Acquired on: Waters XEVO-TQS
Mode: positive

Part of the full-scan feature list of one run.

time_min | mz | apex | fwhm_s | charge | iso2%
7.02 | 804.670 | 1.3e8 | 10 | - | -
7.02 | 803.966 | 1.3e8 | 8 | - | -
7.02 | 803.902 | 1.3e8 | 8 | - | -
7.02 | 804.734 | 1.3e8 | 8 | - | -
7.02 | 805.694 | 1.3e8 | 8 | - | -
7.02 | 805.502 | 1.3e8 | 8 | - | -
7.02 | 805.438 | 1.3e8 | 8 | - | -
7.02 | 805.374 | 1.3e8 | 8 | - | -
7.02 | 805.310 | 1.3e8 | 8 | - | -
7.02 | 805.118 | 1.3e8 | 8 | - | -
7.02 | 804.990 | 1.3e8 | 8 | - | -
7.02 | 804.926 | 1.3e8 | 8 | - | -
7.02 | 804.862 | 1.3e8 | 8 | - | -
7.02 | 629.578 | 1.3e8 | 6 | - | -
7.02 | 629.322 | 1.3e8 | 6 | - | -
7.02 | 629.194 | 1.3e8 | 6 | - | -
7.02 | 628.809 | 1.3e8 | 6 | - | -
7.02 | 628.745 | 1.3e8 | 6 | - | -
7.02 | 627.849 | 1.3e8 | 6 | - | -
7.02 | 583.867 | 1.3e8 | 6 | - | -
7.02 | 584.699 | 1.3e8 | 6 | - | -
7.02 | 805.758 | 1.3e8 | 8 | - | -
7.02 | 805.822 | 1.2e8 | 8 | - | -
7.05 | 146.745 | 1.3e8 | 29 | - | -
7.05 | 147.001 | 1.3e8 | 29 | - | -
7.05 | 146.937 | 1.3e8 | 29 | - | -
7.05 | 146.873 | 1.3e8 | 29 | - | -
7.05 | 147.065 | 1.3e8 | 29 | - | -
7.09 | 147.130 | 1.3e8 | 29 | - | -
7.09 | 146.809 | 1.3e8 | 29 | - | -
7.09 | 146.681 | 1.3e8 | 29 | - | -
7.09 | 146.617 | 1.3e8 | 29 | - | -
7.09 | 146.553 | 1.3e8 | 24 | - | -
7.09 | 147.194 | 1.3e8 | 24 | - | -
7.12 | 144.440 | 1.3e8 | 165 | - | -
7.12 | 359.398 | 1.3e8 | 169 | - | -
7.12 | 361.319 | 1.3e8 | 169 | - | -
7.15 | 358.438 | 1.3e8 | 169 | - | -
7.22 | 360.422 | 1.3e8 | 167 | - | -
7.22 | 678.553 | 1.3e8 | 8 | - | -
7.22 | 678.489 | 1.3e8 | 8 | - | -
7.22 | 678.361 | 1.3e8 | 8 | - | -
7.22 | 678.233 | 1.3e8 | 8 | - | -
7.22 | 678.169 | 1.3e8 | 8 | - | -
7.22 | 678.105 | 1.3e8 | 8 | - | -
7.22 | 678.617 | 1.3e8 | 8 | - | -
7.22 | 678.681 | 1.3e8 | 6 | - | -
7.26 | 502.623 | 1.3e8 | 8 | - | -
7.26 | 502.559 | 1.3e8 | 8 | - | -
7.26 | 571.703 | 1.3e8 | 8 | - | -
7.26 | 571.511 | 1.3e8 | 8 | - | -
7.26 | 545.966 | 1.3e8 | 8 | - | -
7.26 | 546.030 | 1.3e8 | 8 | - | -
7.26 | 546.606 | 1.3e8 | 8 | - | -
7.26 | 546.542 | 1.3e8 | 8 | - | -
7.26 | 546.478 | 1.3e8 | 10 | - | -
7.26 | 546.414 | 1.3e8 | 10 | - | -
7.26 | 546.350 | 1.3e8 | 10 | - | -
7.26 | 546.286 | 1.3e8 | 10 | - | -
7.26 | 546.222 | 1.3e8 | 8 | - | -
7.26 | 546.158 | 1.3e8 | 10 | - | -
7.26 | 546.094 | 1.3e8 | 10 | - | -
7.26 | 502.495 | 1.3e8 | 10 | - | -
7.26 | 502.431 | 1.3e8 | 10 | - | -
7.26 | 359.462 | 1.3e8 | 165 | - | -
7.26 | 359.526 | 1.3e8 | 163 | - | -
7.26 | 361.447 | 1.3e8 | 163 | - | -
7.26 | 361.383 | 1.3e8 | 165 | - | -
7.26 | 359.846 | 1.3e8 | 163 | - | -
7.26 | 359.718 | 1.3e8 | 163 | - | -
7.26 | 360.038 | 1.3e8 | 163 | - | -
7.26 | 502.367 | 1.3e8 | 10 | - | -
7.26 | 502.303 | 1.3e8 | 10 | - | -
7.26 | 502.239 | 1.3e8 | 10 | - | -
7.26 | 502.175 | 1.3e8 | 10 | - | -
7.26 | 502.111 | 1.3e8 | 8 | - | -
7.26 | 502.047 | 1.3e8 | 8 | - | -
7.26 | 501.983 | 1.3e8 | 10 | - | -
7.26 | 678.425 | 1.3e8 | 8 | - | -
7.26 | 634.379 | 1.3e8 | 8 | - | -
7.26 | 634.315 | 1.3e8 | 8 | - | -
7.26 | 634.251 | 1.3e8 | 8 | - | -
7.26 | 634.187 | 1.3e8 | 8 | - | -
7.26 | 634.123 | 1.3e8 | 8 | - | -
7.26 | 590.013 | 1.3e8 | 8 | - | -
7.26 | 590.077 | 1.3e8 | 8 | - | -
7.26 | 590.141 | 1.3e8 | 8 | - | -
7.26 | 590.205 | 1.3e8 | 8 | - | -
7.26 | 590.269 | 1.3e8 | 8 | - | -
7.26 | 590.333 | 1.3e8 | 8 | - | -
7.26 | 590.397 | 1.3e8 | 8 | - | -
7.26 | 590.461 | 1.3e8 | 8 | - | -
7.26 | 590.525 | 1.3e8 | 8 | - | -
7.26 | 590.589 | 1.3e8 | 8 | - | -
7.26 | 634.635 | 1.3e8 | 8 | - | -
7.26 | 634.571 | 1.3e8 | 8 | - | -
7.26 | 634.507 | 1.3e8 | 8 | - | -
7.26 | 590.653 | 1.3e8 | 8 | - | -
7.26 | 634.443 | 1.3e8 | 8 | - | -
7.26 | 634.059 | 1.3e8 | 8 | - | -
7.26 | 634.699 | 1.3e8 | 8 | - | -
7.26 | 589.949 | 1.3e8 | 8 | - | -
7.26 | 633.995 | 1.3e8 | 8 | - | -
7.26 | 634.763 | 1.3e8 | 8 | - | -
7.26 | 253.812 | 1.3e8 | 14 | - | -
7.26 | 253.940 | 1.2e8 | 14 | - | -
7.26 | 458.126 | 1.2e8 | 8 | - | -
7.26 | 502.687 | 1.2e8 | 8 | - | -
7.26 | 458.254 | 1.2e8 | 8 | - | -
7.26 | 458.446 | 1.2e8 | 8 | - | -
7.26 | 458.190 | 1.2e8 | 8 | - | -
7.26 | 458.062 | 1.2e8 | 8 | - | -
7.26 | 634.827 | 1.2e8 | 6 | - | -
7.26 | 458.318 | 1.2e8 | 8 | - | -
7.26 | 458.382 | 1.2e8 | 8 | - | -
7.26 | 254.068 | 1.1e8 | 14 | - | -
7.26 | 253.876 | 1.1e8 | 16 | - | -
7.26 | 254.004 | 1.1e8 | 14 | - | -
7.26 | 254.132 | 1.1e8 | 14 | - | -
7.26 | 252.340 | 1.1e8 | 16 | - | -
7.26 | 457.998 | 1.1e8 | 8 | - | -
7.26 | 253.748 | 1.1e8 | 14 | - | -
7.26 | 253.684 | 1.1e8 | 14 | - | -
7.29 | 571.639 | 1.3e8 | 8 | - | -
7.29 | 570.230 | 1.3e8 | 10 | - | -
7.29 | 570.166 | 1.3e8 | 10 | - | -
7.29 | 570.102 | 1.3e8 | 10 | - | -
7.29 | 570.038 | 1.3e8 | 10 | - | -
7.29 | 569.974 | 1.3e8 | 10 | - | -
7.29 | 569.910 | 1.3e8 | 8 | - | -
7.29 | 570.294 | 1.3e8 | 10 | - | -
7.29 | 570.358 | 1.3e8 | 10 | - | -
7.29 | 570.422 | 1.3e8 | 10 | - | -
7.29 | 570.486 | 1.2e8 | 10 | - | -
7.29 | 570.550 | 1.2e8 | 10 | - | -
7.29 | 570.614 | 1.1e8 | 10 | - | -
7.32 | 144.568 | 1.3e8 | 169 | - | -
7.32 | 144.632 | 1.3e8 | 171 | - | -
7.32 | 144.888 | 1.3e8 | 171 | - | -
7.32 | 144.696 | 1.3e8 | 171 | - | -
7.32 | 144.760 | 1.3e8 | 171 | - | -
7.32 | 144.824 | 1.3e8 | 171 | - | -
7.32 | 144.952 | 1.3e8 | 171 | - | -
7.32 | 145.016 | 1.3e8 | 171 | - | -
7.32 | 145.080 | 1.3e8 | 171 | - | -
7.32 | 145.144 | 1.3e8 | 171 | - | -
7.32 | 145.208 | 1.3e8 | 171 | - | -
7.36 | 144.504 | 1.3e8 | 169 | - | -
7.39 | 145.272 | 1.3e8 | 167 | - | -
7.43 | 595.135 | 1.3e8 | 6 | - | -
7.43 | 595.199 | 1.3e8 | 6 | - | -
7.43 | 595.263 | 1.3e8 | 6 | - | -
7.43 | 595.327 | 1.3e8 | 6 | - | -
7.43 | 595.391 | 1.3e8 | 6 | - | -
7.43 | 595.455 | 1.3e8 | 8 | - | -
7.43 | 595.519 | 1.3e8 | 8 | - | -
7.43 | 595.583 | 1.3e8 | 6 | - | -
7.43 | 595.647 | 1.3e8 | 6 | - | -
7.43 | 595.711 | 1.3e8 | 6 | - | -
7.43 | 595.775 | 1.3e8 | 6 | - | -
7.43 | 595.839 | 1.3e8 | 6 | - | -
7.43 | 595.903 | 1.3e8 | 6 | - | -
7.46 | 573.431 | 1.3e8 | 14 | - | -
7.46 | 573.623 | 1.3e8 | 12 | - | -
7.46 | 573.559 | 1.3e8 | 16 | - | -
7.46 | 573.495 | 1.3e8 | 8 | - | -
7.53 | 733.225 | 1.3e8 | 6 | - | -
7.53 | 688.348 | 1.3e8 | 8 | - | -
7.53 | 688.284 | 1.3e8 | 8 | - | -
7.53 | 688.220 | 1.3e8 | 8 | - | -
7.53 | 688.156 | 1.3e8 | 8 | - | -
7.53 | 688.028 | 1.3e8 | 6 | - | -
7.53 | 732.713 | 1.3e8 | 6 | - | -
7.53 | 688.412 | 1.3e8 | 8 | - | -
7.53 | 688.476 | 1.3e8 | 8 | - | -
7.53 | 688.604 | 1.3e8 | 6 | - | -
7.53 | 688.540 | 1.3e8 | 8 | - | -
7.53 | 687.964 | 1.3e8 | 6 | - | -
7.53 | 731.881 | 1.2e8 | 6 | - | -
7.53 | 540.396 | 1.1e8 | 14 | - | -
7.70 | 360.422 | 1.3e8 | 167 | - | -
7.87 | 144.504 | 1.3e8 | 169 | - | -
7.87 | 145.208 | 1.3e8 | 171 | - | -
7.87 | 145.272 | 1.3e8 | 167 | - | -
7.87 | 251.955 | 1.3e8 | 69 | - | -
7.97 | 359.590 | 1.3e8 | 163 | - | -
8.00 | 359.526 | 1.3e8 | 163 | - | -
8.04 | 359.910 | 1.3e8 | 163 | - | -
8.07 | 359.782 | 1.3e8 | 161 | - | -
8.11 | 360.038 | 1.3e8 | 163 | - | -
8.11 | 252.083 | 1.3e8 | 67 | - | -
8.11 | 251.955 | 1.3e8 | 69 | - | -
8.11 | 251.891 | 1.3e8 | 69 | - | -
8.11 | 252.019 | 1.3e8 | 69 | - | -
8.11 | 252.212 | 1.3e8 | 39 | - | -
8.11 | 251.635 | 1.3e8 | 67 | - | -
8.11 | 251.763 | 1.3e8 | 69 | - | -
8.11 | 251.507 | 1.3e8 | 67 | - | -
8.14 | 146.937 | 1.3e8 | 137 | - | -
8.14 | 252.147 | 1.3e8 | 67 | - | -
8.14 | 251.699 | 1.3e8 | 67 | - | -
8.14 | 251.571 | 1.3e8 | 67 | - | -
8.14 | 251.827 | 1.3e8 | 69 | - | -
8.14 | 252.276 | 1.3e8 | 37 | - | -
8.17 | 146.873 | 1.3e8 | 137 | - | -
8.17 | 361.447 | 1.3e8 | 163 | - | -
8.17 | 359.974 | 1.3e8 | 163 | - | -
8.17 | 359.846 | 1.3e8 | 163 | - | -
8.17 | 359.718 | 1.3e8 | 163 | - | -
8.21 | 146.809 | 1.3e8 | 137 | - | -
8.21 | 359.782 | 1.3e8 | 161 | - | -
8.21 | 359.654 | 1.3e8 | 161 | - | -
8.24 | 146.745 | 1.3e8 | 137 | - | -
8.24 | 147.001 | 1.3e8 | 137 | - | -
8.24 | 144.440 | 1.3e8 | 165 | - | -
8.24 | 360.166 | 1.3e8 | 135 | - | -
8.24 | 360.102 | 1.3e8 | 161 | - | -
8.24 | 147.065 | 1.3e8 | 137 | - | -
8.24 | 362.791 | 1.3e8 | 131 | - | -
8.24 | 358.374 | 1.3e8 | 161 | - | -
8.24 | 362.727 | 1.3e8 | 131 | - | -
8.28 | 361.575 | 1.3e8 | 128 | - | -
8.28 | 146.681 | 1.3e8 | 137 | - | -
8.28 | 147.130 | 1.3e8 | 137 | - | -
8.28 | 362.984 | 1.3e8 | 133 | - | -
8.28 | 362.856 | 1.3e8 | 131 | - | -
8.28 | 363.048 | 1.3e8 | 133 | - | -
8.28 | 362.919 | 1.3e8 | 133 | - | -
8.28 | 363.176 | 1.3e8 | 133 | - | -
8.28 | 362.535 | 1.1e8 | 128 | - | -
8.28 | 363.240 | 1.1e8 | 133 | - | -
8.31 | 535.402 | 1.3e8 | 8 | - | -
8.31 | 535.338 | 1.3e8 | 8 | - | -
8.31 | 535.274 | 1.3e8 | 6 | - | -
8.31 | 535.210 | 1.3e8 | 6 | - | -
8.31 | 535.466 | 1.3e8 | 8 | - | -
8.31 | 535.787 | 1.3e8 | 14 | - | -
8.31 | 535.723 | 1.3e8 | 14 | - | -
8.31 | 535.659 | 1.3e8 | 14 | - | -
8.31 | 535.594 | 1.3e8 | 12 | - | -
8.31 | 535.530 | 1.3e8 | 10 | - | -
8.31 | 513.635 | 1.3e8 | 8 | - | -
8.31 | 513.571 | 1.3e8 | 8 | - | -
8.31 | 513.507 | 1.3e8 | 8 | - | -
8.31 | 513.443 | 1.3e8 | 10 | - | -
8.31 | 513.379 | 1.3e8 | 8 | - | -
8.31 | 513.251 | 1.3e8 | 6 | - | -
8.31 | 513.315 | 1.3e8 | 8 | - | -
8.31 | 491.163 | 1.3e8 | 10 | - | -
8.31 | 146.617 | 1.3e8 | 137 | - | -
8.31 | 146.553 | 1.3e8 | 137 | - | -
8.31 | 147.194 | 1.3e8 | 137 | - | -
8.31 | 362.023 | 1.3e8 | 128 | - | -
8.31 | 362.087 | 1.3e8 | 128 | - | -
8.31 | 535.851 | 1.3e8 | 14 | - | -
8.31 | 535.018 | 1.3e8 | 6 | - | -
8.31 | 535.146 | 1.3e8 | 6 | - | -
8.31 | 535.915 | 1.3e8 | 14 | - | -
8.34 | 361.639 | 1.3e8 | 128 | - | -
8.34 | 361.511 | 1.3e8 | 137 | - | -
8.34 | 360.294 | 1.3e8 | 133 | - | -
8.34 | 491.483 | 1.3e8 | 14 | - | -
8.34 | 491.355 | 1.3e8 | 8 | - | -
8.34 | 361.767 | 1.3e8 | 128 | - | -
8.34 | 362.151 | 1.3e8 | 128 | - | -
8.34 | 361.831 | 1.3e8 | 128 | - | -
8.34 | 363.112 | 1.3e8 | 133 | - | -
8.34 | 832.454 | 1.3e8 | 14 | - | -
8.34 | 469.459 | 1.3e8 | 6 | - | -
8.34 | 832.582 | 1.2e8 | 14 | - | -
8.34 | 832.390 | 1.2e8 | 14 | - | -
8.34 | 832.518 | 1.2e8 | 16 | - | -
8.34 | 362.599 | 1.2e8 | 128 | - | -
8.34 | 362.215 | 1.2e8 | 128 | - | -
8.34 | 469.523 | 1.2e8 | 6 | - | -
8.34 | 469.395 | 1.2e8 | 6 | - | -
8.34 | 469.266 | 1.1e8 | 6 | - | -
8.34 | 832.262 | 1.1e8 | 12 | - | -
8.34 | 469.330 | 1.1e8 | 8 | - | -
8.34 | 362.279 | 1.1e8 | 128 | - | -
8.38 | 361.959 | 1.3e8 | 128 | - | -
8.38 | 145.336 | 1.3e8 | 137 | - | -
8.38 | 146.489 | 1.3e8 | 135 | - | -
8.38 | 744.621 | 1.3e8 | 16 | - | -
8.38 | 744.557 | 1.3e8 | 16 | - | -
8.38 | 744.493 | 1.3e8 | 12 | - | -
8.38 | 744.364 | 1.3e8 | 14 | - | -
8.38 | 744.300 | 1.3e8 | 18 | - | -
8.38 | 744.236 | 1.3e8 | 16 | - | -
8.38 | 744.172 | 1.3e8 | 12 | - | -
8.38 | 744.429 | 1.3e8 | 16 | - | -
8.38 | 700.384 | 1.3e8 | 12 | - | -
8.38 | 700.512 | 1.3e8 | 14 | - | -
8.38 | 788.473 | 1.3e8 | 10 | - | -
8.38 | 700.576 | 1.3e8 | 10 | - | -
8.38 | 700.319 | 1.3e8 | 14 | - | -
8.38 | 700.448 | 1.3e8 | 14 | - | -
8.38 | 788.409 | 1.3e8 | 12 | - | -
8.38 | 788.345 | 1.3e8 | 12 | - | -
8.38 | 361.703 | 1.3e8 | 128 | - | -
8.38 | 788.537 | 1.3e8 | 10 | - | -
8.38 | 700.255 | 1.3e8 | 12 | - | -
8.38 | 788.601 | 1.3e8 | 8 | - | -
8.38 | 700.191 | 1.3e8 | 12 | - | -
8.38 | 788.665 | 1.3e8 | 8 | - | -
8.38 | 788.281 | 1.3e8 | 10 | - | -
8.38 | 700.127 | 1.3e8 | 14 | - | -
8.38 | 788.217 | 1.3e8 | 10 | - | -
8.38 | 700.063 | 1.2e8 | 12 | - | -
8.38 | 788.729 | 1.1e8 | 8 | - | -
8.38 | 832.326 | 1.1e8 | 14 | - | -
8.38 | 788.153 | 1.1e8 | 10 | - | -
8.41 | 147.258 | 1.3e8 | 135 | - | -
8.41 | 535.979 | 1.3e8 | 16 | - | -
8.41 | 656.530 | 1.3e8 | 90 | - | -
8.41 | 536.043 | 1.3e8 | 14 | - | -
8.41 | 656.466 | 1.2e8 | 90 | - | -
8.41 | 536.107 | 1.2e8 | 14 | - | -
8.41 | 656.594 | 1.2e8 | 90 | - | -
8.41 | 656.658 | 1.2e8 | 94 | - | -
8.41 | 536.171 | 1.1e8 | 12 | - | -
8.41 | 656.402 | 1.1e8 | 71 | - | -
8.41 | 536.235 | 1.1e8 | 12 | - | -
8.41 | 656.338 | 1.1e8 | 55 | - | -
8.45 | 360.230 | 1.3e8 | 135 | - | -
8.48 | 360.358 | 1.3e8 | 153 | - | -
8.51 | 458.959 | 1.3e8 | 12 | - | -
8.51 | 459.471 | 1.3e8 | 12 | - | -
8.51 | 459.279 | 1.3e8 | 12 | - | -
8.51 | 459.215 | 1.3e8 | 12 | - | -
8.51 | 459.087 | 1.3e8 | 12 | - | -
8.51 | 459.023 | 1.3e8 | 12 | - | -
8.55 | 663.380 | 1.2e8 | 8 | - | -
8.55 | 663.124 | 1.1e8 | 8 | - | -
8.55 | 663.252 | 1.1e8 | 8 | - | -
8.55 | 663.444 | 1.1e8 | 8 | - | -
8.55 | 663.508 | 1.1e8 | 8 | - | -
8.58 | 359.782 | 1.3e8 | 161 | - | -
8.58 | 361.895 | 1.3e8 | 128 | - | -
8.58 | 663.316 | 1.1e8 | 8 | - | -
8.62 | 359.846 | 1.3e8 | 163 | - | -
8.65 | 359.718 | 1.3e8 | 163 | - | -
8.65 | 360.166 | 1.3e8 | 135 | - | -
8.72 | 359.910 | 1.3e8 | 163 | - | -
8.72 | 359.654 | 1.3e8 | 161 | - | -
8.72 | 615.685 | 1.3e8 | 10 | - | -
8.72 | 615.557 | 1.3e8 | 8 | - | -
8.72 | 615.493 | 1.3e8 | 8 | - | -
8.72 | 615.429 | 1.3e8 | 10 | - | -
8.72 | 615.365 | 1.3e8 | 10 | - | -
8.75 | 527.976 | 1.3e8 | 8 | - | -
8.75 | 527.912 | 1.3e8 | 6 | - | -
8.75 | 527.848 | 1.3e8 | 8 | - | -
8.75 | 527.784 | 1.3e8 | 8 | - | -
8.75 | 527.720 | 1.3e8 | 8 | - | -
8.75 | 527.656 | 1.3e8 | 8 | - | -
8.75 | 527.592 | 1.3e8 | 8 | - | -
8.75 | 527.528 | 1.3e8 | 10 | - | -
8.75 | 527.464 | 1.3e8 | 10 | - | -
8.75 | 527.400 | 1.3e8 | 10 | - | -
8.75 | 527.336 | 1.3e8 | 8 | - | -
8.75 | 528.104 | 1.3e8 | 6 | - | -
8.75 | 527.272 | 1.3e8 | 8 | - | -
8.75 | 527.208 | 1.3e8 | 8 | - | -
8.75 | 527.144 | 1.3e8 | 8 | - | -
8.75 | 527.079 | 1.3e8 | 8 | - | -
8.75 | 527.015 | 1.3e8 | 8 | - | -
8.75 | 526.951 | 1.3e8 | 6 | - | -
8.75 | 572.087 | 1.3e8 | 10 | - | -
8.75 | 571.959 | 1.3e8 | 12 | - | -
8.75 | 571.895 | 1.3e8 | 12 | - | -
8.75 | 571.831 | 1.3e8 | 10 | - | -
8.75 | 571.767 | 1.3e8 | 12 | - | -
8.75 | 571.703 | 1.3e8 | 12 | - | -
8.75 | 571.639 | 1.3e8 | 12 | - | -
8.75 | 571.575 | 1.3e8 | 12 | - | -
8.75 | 571.511 | 1.3e8 | 12 | - | -
8.75 | 571.383 | 1.3e8 | 14 | - | -
8.75 | 571.447 | 1.3e8 | 12 | - | -
8.75 | 549.487 | 1.3e8 | 14 | - | -
8.75 | 572.151 | 1.3e8 | 10 | - | -
8.75 | 593.598 | 1.3e8 | 14 | - | -
8.75 | 593.406 | 1.3e8 | 10 | - | -
8.75 | 615.621 | 1.3e8 | 8 | - | -
8.79 | 505.568 | 1.3e8 | 10 | - | -
8.82 | 359.782 | 1.3e8 | 161 | - | -
8.82 | 359.590 | 1.3e8 | 163 | - | -
8.82 | 684.635 | 1.3e8 | 6 | - | -
8.82 | 684.571 | 1.3e8 | 6 | - | -
8.82 | 684.507 | 1.3e8 | 6 | - | -
8.82 | 684.443 | 1.3e8 | 6 | - | -
8.82 | 684.379 | 1.3e8 | 6 | - | -
8.82 | 684.315 | 1.3e8 | 6 | - | -
8.82 | 684.187 | 1.3e8 | 6 | - | -
8.82 | 684.251 | 1.3e8 | 6 | - | -
8.82 | 596.223 | 1.3e8 | 10 | - | -
8.82 | 596.287 | 1.3e8 | 10 | - | -
8.82 | 596.351 | 1.3e8 | 10 | - | -
8.82 | 596.415 | 1.3e8 | 10 | - | -
8.82 | 596.159 | 1.3e8 | 10 | - | -
